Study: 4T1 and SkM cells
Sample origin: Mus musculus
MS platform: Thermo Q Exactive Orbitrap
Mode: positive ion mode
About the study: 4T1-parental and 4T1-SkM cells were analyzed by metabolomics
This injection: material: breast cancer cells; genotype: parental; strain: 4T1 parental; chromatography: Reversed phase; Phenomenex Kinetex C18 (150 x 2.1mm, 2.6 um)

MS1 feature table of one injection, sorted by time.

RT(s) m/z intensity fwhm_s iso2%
37 356.909 4.7e5 1 -
37 712.818 4.2e5 1 -
37 424.896 3.9e5 1 -
37 476.906 3.7e5 1 -
37 270.977 3.7e5 2 -
37 544.893 3.4e5 1 -
37 140.068 2.0e5 2 -
37 177.061 1.2e5 1 -
37 132.987 1.1e5 3 -
37 718.837 4.8e5 1 -
37 650.849 4.7e5 1 -
37 89.107 3.0e5 4 -
37 244.923 2.8e5 2 -
37 65.019 2.0e5 3 -
37 301.141 1.9e5 4 -
37 193.131 1.3e5 3 -
37 181.083 1.2e5 3 -
37 191.077 1.0e5 2 -
37 169.095 9.8e4 1 -
38 486.867 3.1e5 1 -
38 554.855 2.7e5 1 -
38 160.968 1.6e5 2 -
38 139.048 1.5e5 3 -
38 234.956 1.3e5 4 -
38 195.099 1.3e5 4 -
38 205.957 1.0e5 2 -
38 204.923 3.5e5 3 -
38 166.934 2.2e5 4 -
38 82.026 1.9e5 4 -
38 78.031 1.1e5 3 -
38 167.068 7.9e4 3 -
38 314.855 3.7e5 1 -
38 426.829 2.6e5 1 -
38 364.829 2.4e5 2 -
39 246.867 4.0e5 2 -
39 358.843 2.8e5 1 -
39 306.850 2.6e5 2 -
39 422.787 1.6e5 2 -
39 364.809 1.5e5 1 -
39 404.821 4.8e5 1 -
39 304.826 4.2e5 2 -
39 350.811 3.7e5 1 -
39 534.735 3.4e5 1 -
39 348.814 3.4e5 1 -
39 532.738 3.3e5 1 -
39 292.852 2.8e5 1 -
39 270.891 2.3e5 2 -
39 416.801 2.1e5 1 -
39 480.745 1.7e5 3 -
39 540.701 1.1e5 2 -
39 524.707 4.7e5 1 -
39 626.627 4.1e5 1 -
39 328.802 3.9e5 1 -
39 338.785 3.8e5 1 -
39 400.738 3.6e5 1 -
39 522.710 3.3e5 1 -
39 454.747 3.2e5 1 -
39 582.665 3.2e5 1 -
39 512.706 3.1e5 1 -
39 580.669 1.9e5 1 -
39 598.661 1.2e5 3 -
39 482.742 1.2e5 3 -
39 538.705 9.1e4 2 -
40 496.687 4.8e5 1 -
40 112.896 4.3e5 2 -
40 560.636 4.3e5 1 -
40 284.841 4.2e5 3 -
40 354.779 4.1e5 2 -
40 614.601 4.0e5 1 -
40 298.818 3.9e5 3 -
40 143.988 3.5e5 2 -
40 518.672 3.4e5 2 -
40 460.713 3.2e5 2 -
40 554.647 2.9e5 2 -
40 175.119 2.7e5 4 -
40 128.068 2.4e5 1 -
40 412.738 2.3e5 2 -
40 672.561 2.3e5 1 -
40 169.986 2.2e5 3 -
40 612.606 2.1e5 2 -
40 240.859 2.1e5 4 -
40 202.856 2.1e5 2 -
40 123.971 2.0e5 2 -
40 148.004 1.8e5 3 -
40 454.703 1.6e5 1 -
40 788.477 1.5e5 1 -
40 182.902 1.5e5 5 -
40 338.050 1.4e5 2 -
40 100.917 1.1e5 2 -
40 638.628 1.1e5 3 -
40 145.985 1.0e5 2 -
40 114.893 9.5e4 2 -
40 285.995 8.8e4 2 -
40 596.663 8.0e4 2 -
40 690.552 4.8e5 2 -
40 154.880 4.8e5 2 -
40 386.714 4.8e5 1 -
40 630.596 4.7e5 2 -
40 552.604 4.6e5 1 -
40 436.687 4.6e5 1 -
